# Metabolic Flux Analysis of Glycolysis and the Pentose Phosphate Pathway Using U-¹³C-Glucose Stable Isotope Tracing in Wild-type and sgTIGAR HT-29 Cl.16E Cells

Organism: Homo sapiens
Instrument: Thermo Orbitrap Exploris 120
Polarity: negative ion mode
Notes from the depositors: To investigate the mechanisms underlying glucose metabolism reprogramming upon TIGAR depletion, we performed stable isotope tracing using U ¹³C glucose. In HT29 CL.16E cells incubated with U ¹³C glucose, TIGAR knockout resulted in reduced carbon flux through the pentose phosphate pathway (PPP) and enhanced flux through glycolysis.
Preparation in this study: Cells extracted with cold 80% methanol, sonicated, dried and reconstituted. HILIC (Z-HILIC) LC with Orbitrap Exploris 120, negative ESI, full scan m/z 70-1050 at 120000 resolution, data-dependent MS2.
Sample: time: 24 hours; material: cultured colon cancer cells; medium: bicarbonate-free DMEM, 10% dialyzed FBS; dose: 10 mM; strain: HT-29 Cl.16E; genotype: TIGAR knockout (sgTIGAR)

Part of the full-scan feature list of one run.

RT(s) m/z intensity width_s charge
353 197.0398 9.0e5 1 -
353 134.8947 3.9e5 3 -
354 116.9286 4.1e5 1 -
354 216.9284 3.3e5 5 -
354 203.0674 2.3e5 2 -
354 456.8462 2.9e5 5 -
354 134.0361 4.0e5 1 -
354 165.0193 3.5e5 2 1
354 336.8874 3.1e5 6 -
355 115.0037 9.0e5 5 -
355 178.0259 5.9e5 1 -
355 73.0206 4.6e5 3 -
355 116.9286 4.1e5 2 -
355 260.8924 2.6e5 7 -
355 89.0429 1.2e6 1 -
355 87.0362 2.9e5 1 -
355 121.0295 2.5e5 4 -
355 238.9104 2.2e5 7 -
355 132.0294 1.6e6 1 -
355 179.0293 1.6e6 1 -
355 168.9894 6.5e5 4 -
355 385.0014 3.4e5 2 -
356 131.0261 5.5e5 1 -
356 74.0239 1.8e6 3 -
356 115.0222 1.5e6 2 -
356 73.0206 7.7e5 2 -
356 146.9660 2.6e5 4 -
356 72.0172 2.2e5 3 -
356 296.0565 7.8e5 2 -
356 114.0189 7.5e5 3 -
356 116.9286 4.5e5 2 -
356 177.0226 1.4e6 2 -
356 116.0256 1.3e6 2 -
356 130.0227 1.2e6 3 -
356 175.0159 7.9e5 2 -
356 85.0295 4.4e5 3 -
356 114.0561 2.2e5 3 -
357 115.0222 1.5e6 1 -
357 87.0362 1.3e6 2 -
357 86.0328 1.2e6 2 -
357 176.0192 5.4e5 2 -
357 129.0194 4.6e5 3 -
357 112.0517 8.7e5 3 -
357 146.9659 3.8e5 1 -
357 203.0230 2.7e5 3 -
358 327.0705 4.6e5 2 -
358 134.8947 3.5e5 2 -
358 364.9607 2.3e5 7 -
358 342.8954 2.2e5 7 -
358 146.9660 5.3e5 2 -
358 282.9577 4.5e5 7 -
359 194.9058 1.0e6 3 -
359 116.9286 5.9e5 3 -
359 74.0240 9.3e5 3 -
359 191.0580 3.3e5 1 -
359 241.0595 3.1e5 2 -
359 194.0681 2.0e5 1 -
360 193.0264 1.5e6 1 1
360 111.0088 9.5e5 1 -
360 112.0517 8.4e5 2 -
360 195.0331 8.2e5 1 -
360 168.9894 6.8e5 2 -
360 195.0717 3.7e5 1 -
360 440.1324 2.3e5 3 1
360 178.9727 2.6e5 12 -
360 128.0354 3.5e5 22 1
360 583.0608 2.1e5 2 -
361 194.0684 1.0e6 1 -
361 92.0345 6.9e5 8 -
361 115.0222 5.5e5 5 -
361 172.0008 3.8e5 2 -
361 148.0720 3.1e5 2 -
361 88.0404 3.0e5 10 -
361 147.0686 2.8e5 2 -
361 219.5625 2.1e5 3 2
361 73.0407 2.1e5 2 -
361 141.0169 1.9e6 8 1
361 411.0218 1.7e6 3 1
361 117.0104 1.5e6 6 -
361 74.0247 1.5e6 2 1
361 196.0364 1.5e6 2 -
361 111.0088 1.3e6 1 -
361 410.0184 1.2e6 3 -
361 74.0239 1.1e6 1 1
361 195.0718 9.3e5 2 -
361 145.0619 7.4e5 2 1
361 409.0151 5.2e5 2 -
361 402.9949 4.0e5 3 1
361 171.0411 2.8e5 2 -
361 195.0331 1.3e6 5 -
361 197.0398 1.1e6 2 -
361 208.0841 1.0e6 2 -
361 408.0117 8.4e5 3 -
361 168.9893 8.0e5 4 -
361 205.0740 6.6e5 2 -
361 210.0908 4.7e5 1 -
361 209.0875 2.8e5 2 -
361 90.0188 2.2e5 8 -
361 203.0673 2.0e6 2 1
361 196.0365 1.5e6 4 -
361 74.0240 1.2e6 6 1
361 202.0788 9.3e5 5 -
361 207.0808 7.9e5 2 -
361 92.0345 6.9e5 1 -
361 280.0356 5.6e5 5 -
361 116.0256 5.0e5 5 -
361 203.0866 5.0e5 5 -
361 185.0568 3.9e5 2 -
361 239.0166 3.8e5 5 -
361 206.0774 3.8e5 2 -
361 829.2339 3.7e5 4 -
362 115.0037 1.8e6 2 1
362 608.2120 1.1e6 4 1
362 194.0298 5.5e5 5 -
362 74.9998 3.2e5 8 -
362 851.2160 2.4e5 5 1
362 193.0651 1.3e6 1 -
362 112.0517 8.1e5 1 -
362 813.2606 5.3e5 4 1
362 201.0710 3.5e5 6 1
362 203.0230 3.1e5 7 -
362 197.0398 1.0e6 5 -
362 630.1939 8.6e5 5 1
362 791.2780 6.8e5 3 -
362 73.0206 6.3e5 3 -
362 646.1678 4.9e5 5 -
362 122.9853 4.8e5 6 -
362 996.3259 2.3e5 3 1
362 668.1505 2.3e5 5 1
362 529.1309 5.5e5 7 -
362 712.1971 4.7e5 6 1
362 89.0244 3.6e5 15 -
362 178.0461 3.3e5 2 -
362 728.1711 3.1e5 5 -
362 116.0717 2.5e5 9 -
363 92.0345 6.6e5 4 -
363 91.0504 5.6e5 8 -
363 134.0370 4.2e5 2 -
363 132.0303 3.4e5 2 -
363 135.0403 1.2e6 2 -
363 179.0495 3.7e5 2 -
363 114.0561 2.7e5 18 -
363 327.0705 5.8e5 3 -
364 141.0169 1.8e6 2 -
364 112.0517 8.2e5 2 -
364 750.1533 2.4e5 6 -
364 135.0406 5.6e5 1 -
364 115.0037 1.4e6 5 -
364 567.0868 3.1e5 8 -
364 545.1048 2.9e5 7 -
364 193.0266 1.3e6 2 -
364 204.9883 2.2e5 9 -
365 141.0170 1.8e6 2 -
365 178.9727 2.3e5 4 -
365 154.0622 4.9e5 5 -
365 259.0224 1.3e6 4 1
365 112.0517 7.6e5 5 -
365 118.0510 2.6e5 7 -
365 551.1130 2.3e5 5 -
366 117.0104 8.9e5 2 -
366 194.9058 2.1e5 3 -
367 264.0393 3.7e5 2 -
367 327.0705 2.6e5 2 -
368 168.9894 8.0e5 5 -
368 203.0147 3.2e5 3 -
368 172.0008 2.4e5 3 -
368 141.0170 1.6e6 11 -
368 358.0843 5.6e5 2 -
368 112.0121 8.9e5 2 -
368 135.0210 1.9e6 2 -
368 113.0155 1.0e6 2 -
368 116.0256 9.1e5 2 -
368 439.0963 4.7e5 3 1
368 173.0092 3.9e5 2 1
368 241.0014 3.1e5 6 -
368 516.1067 2.5e5 2 1
368 175.0159 2.3e5 2 -
368 239.9981 2.2e5 5 -
368 443.1097 2.1e5 3 -
369 115.0222 1.1e6 2 -
369 114.0188 8.7e5 2 -
369 281.0280 5.9e5 1 -
369 87.0087 3.7e5 2 -
369 441.1029 2.4e5 3 1
369 178.0259 2.2e5 1 -
369 444.1131 1.9e5 3 1
369 363.0099 9.6e5 1 -
369 134.8947 4.2e5 4 -
369 377.9935 7.0e5 2 1
369 116.9286 6.5e5 7 -
369 79.9573 3.1e5 1 -
370 179.8826 1.1e6 2 -
370 97.9594 6.6e5 1 -
370 176.9169 4.8e5 2 -
370 91.0505 4.2e5 24 -
370 617.8920 4.0e5 2 -
370 260.8395 3.0e5 2 1
370 497.9428 2.9e5 2 -
370 218.9052 2.3e5 2 -
370 519.9245 2.1e5 2 -
370 196.8853 1.1e6 2 -
370 336.8589 6.4e5 2 -
370 456.8081 5.3e5 2 -
370 737.8417 2.8e5 2 -
370 261.8349 2.7e5 1 -
370 236.8837 2.6e5 2 -
370 252.9148 2.5e5 2 -
370 576.7571 2.3e5 2 -
370 156.9269 2.1e5 2 -
370 134.8947 6.0e5 4 -
370 118.9421 2.4e5 3 -
370 260.8733 2.3e5 3 -
370 79.9573 2.0e5 1 -
371 168.0431 1.7e6 4 -
371 174.9374 1.2e6 3 -
371 249.0382 8.3e5 2 -
371 593.0918 2.5e5 2 -
371 243.0180 2.2e5 2 -
371 111.0088 1.4e6 2 -
371 600.1153 9.2e5 2 -
371 599.1119 7.8e5 3 -
371 594.0951 7.0e5 2 1
371 601.1186 6.7e5 3 1
371 116.0255 5.2e5 1 -
371 297.0002 4.9e5 2 1
371 299.0069 2.3e5 1 -
371 115.0222 1.1e6 1 -
371 113.0155 8.9e5 1 -
371 114.0189 8.3e5 1 -
371 294.9934 7.4e5 2 1
371 192.0231 5.8e5 1 -
371 173.0092 4.0e5 1 -
371 200.9451 2.9e5 4 -
371 300.0103 2.7e5 2 -
371 175.0159 2.4e5 1 -
371 129.0194 2.0e5 2 -
371 241.0014 3.6e5 1 -
371 146.0459 3.4e5 1 -
371 239.9980 2.7e5 3 -
372 119.0171 1.3e6 5 -
372 134.0176 2.4e5 3 -
372 146.9660 5.1e5 1 -
373 194.9059 1.2e6 4 -
373 197.0398 1.1e6 1 -
373 195.0331 8.4e5 1 -
373 203.0230 4.4e5 9 -
374 134.0472 1.7e6 1 -
374 187.9956 7.8e5 1 -
374 113.0155 6.5e5 1 -
374 241.0596 3.5e5 3 -
374 216.0181 7.4e5 3 -
374 313.9951 5.5e5 3 -
374 259.0225 1.2e6 2 1
374 281.0280 4.3e5 2 -
374 247.9625 2.5e5 1 -
374 96.9601 1.6e6 2 -
374 239.0335 5.3e5 2 -
374 555.9597 4.1e5 6 -
374 544.9681 3.6e5 4 2
374 240.0369 3.4e5 3 -
374 278.8717 3.0e5 4 -
374 238.0302 2.8e5 3 -
374 716.0399 2.0e5 3 -
375 527.9578 1.0e6 4 1
375 115.0222 8.6e5 3 -
375 236.0234 8.0e5 2 -
375 615.9809 7.7e5 6 1
375 112.0121 6.8e5 3 -
375 264.4740 5.0e5 4 -
375 787.4754 4.9e5 3 -
375 735.2385 4.8e5 2 -
375 267.9857 4.3e5 3 -
375 789.4820 4.2e5 3 2
375 599.0061 3.9e5 2 -
375 596.9990 3.7e5 2 -
375 265.4821 3.6e5 4 -
375 798.9638 3.2e5 3 2
375 471.0190 3.0e5 3 -
375 218.0129 2.8e5 2 -
375 612.9405 2.0e5 3 -
375 137.0277 1.8e6 5 -
375 136.0243 1.6e6 4 -
375 426.0222 1.3e6 5 1
375 137.0573 1.2e6 2 -
375 521.9900 1.1e6 3 -
375 203.0866 9.7e5 4 -
375 410.9139 9.6e5 3 1
375 138.0607 5.8e5 4 -
375 609.9609 4.2e5 6 -
375 554.9565 4.0e5 6 -
375 268.4872 2.9e5 4 -
375 630.9516 2.7e5 5 -
375 544.4668 2.7e5 5 -
375 613.9442 2.5e5 2 1
375 466.0020 2.4e5 2 -
375 516.9730 2.3e5 4 2
375 433.1061 2.3e5 2 -
375 296.8823 2.2e5 4 -
375 473.0254 2.0e5 2 1
375 522.9932 2.0e6 3 2
375 217.0030 1.9e6 6 1
375 522.4915 1.7e6 3 -
375 392.9033 1.7e6 4 1
375 433.0456 1.5e6 5 -
375 519.9830 1.3e6 3 2
375 510.0019 1.2e6 5 -
375 535.9838 9.5e5 3 1
375 202.0263 9.0e5 5 1
375 598.0040 4.4e5 4 -
375 116.0717 2.8e5 26 -
375 265.1479 2.8e5 4 -
375 551.9882 2.6e5 4 -
375 542.4593 2.5e5 3 -
375 536.4828 2.5e5 4 -
375 414.9273 2.4e5 3 -
375 158.9391 2.3e5 3 -
375 260.8609 2.1e5 2 -
375 552.9917 2.0e5 3 -
375 809.9535 2.0e5 2 2
375 202.0788 1.6e6 4 1
375 530.9670 8.7e5 3 2
375 519.4815 8.6e5 4 -
375 266.9825 8.3e5 3 -
375 194.0298 8.3e5 4 -
375 434.0490 7.9e5 5 1
375 530.4655 6.4e5 3 -
375 591.9927 6.2e5 3 -
375 787.9766 5.4e5 3 2
375 617.9884 2.8e5 5 1
375 472.0220 2.7e5 3 -
375 811.4601 2.4e5 2 2
375 158.9256 2.4e5 3 -
376 345.0088 1.0e6 6 -
376 267.4841 8.3e5 3 -
376 614.9776 7.1e5 5 -
376 788.9802 4.4e5 3 -
376 396.9167 3.9e5 4 -
376 235.9737 3.0e5 5 -
376 570.9721 2.8e5 3 -
376 797.9619 2.6e5 4 2
376 550.9852 2.1e5 4 -
376 537.0004 2.1e5 8 -
376 264.9803 2.0e5 2 -
376 791.9894 5.2e5 3 2
376 508.9986 4.9e5 5 -
376 92.0345 4.2e5 12 -
376 532.4702 3.6e5 3 -
376 571.9753 2.5e5 4 -
376 786.4724 2.3e5 3 2
376 556.9629 3.5e5 5 -
377 631.9554 2.3e5 7 -
377 116.0256 9.7e5 5 -
377 112.0121 8.0e5 2 -
377 197.0398 2.0e6 5 -
377 115.0222 1.1e6 2 -
377 532.9872 1.0e6 8 -
377 168.9894 9.1e5 7 -
377 533.9905 8.1e5 9 -
377 534.9938 5.7e5 9 -
377 196.8949 4.7e5 5 -
378 527.9705 5.3e5 9 -
378 535.9972 3.5e5 7 -
378 173.0092 4.1e5 9 1
378 87.0087 3.3e5 11 -
378 129.0194 2.0e5 10 -
379 234.0634 2.6e5 3 -
379 112.0122 9.1e5 6 -
379 432.1040 8.1e5 3 1
379 261.0113 1.3e6 2 -
379 340.0730 1.3e6 2 1
379 247.0572 5.0e5 3 1
379 232.0566 3.3e5 2 -
379 254.9912 3.3e5 2 -
379 233.0600 2.9e5 2 -
379 449.0693 2.5e5 3 1
379 452.0793 2.2e5 4 1
379 113.0357 2.0e5 3 -
380 229.0466 1.3e6 3 1
380 343.0831 9.4e5 2 1
380 113.0155 9.2e5 11 -
380 342.0797 8.0e5 2 -
380 119.0171 6.1e5 4 -
380 235.0667 4.4e5 2 -
380 447.0626 4.3e5 4 1
380 236.0701 4.2e5 2 -
380 294.9934 2.6e5 6 -
380 168.9893 8.0e5 2 -
380 192.0231 5.4e5 5 -
380 391.0501 3.6e5 2 1
380 390.0468 3.3e5 2 -
380 386.0333 8.0e5 2 1
380 388.0401 4.7e5 2 1
380 175.0159 2.4e5 11 -
380 555.9724 2.1e5 7 -
381 554.9691 2.3e5 9 -
381 305.0902 5.7e5 3 1
381 115.0222 1.3e6 5 -
381 116.0256 1.3e6 5 -
381 187.9957 8.2e5 5 -
381 92.0345 3.8e5 1 -
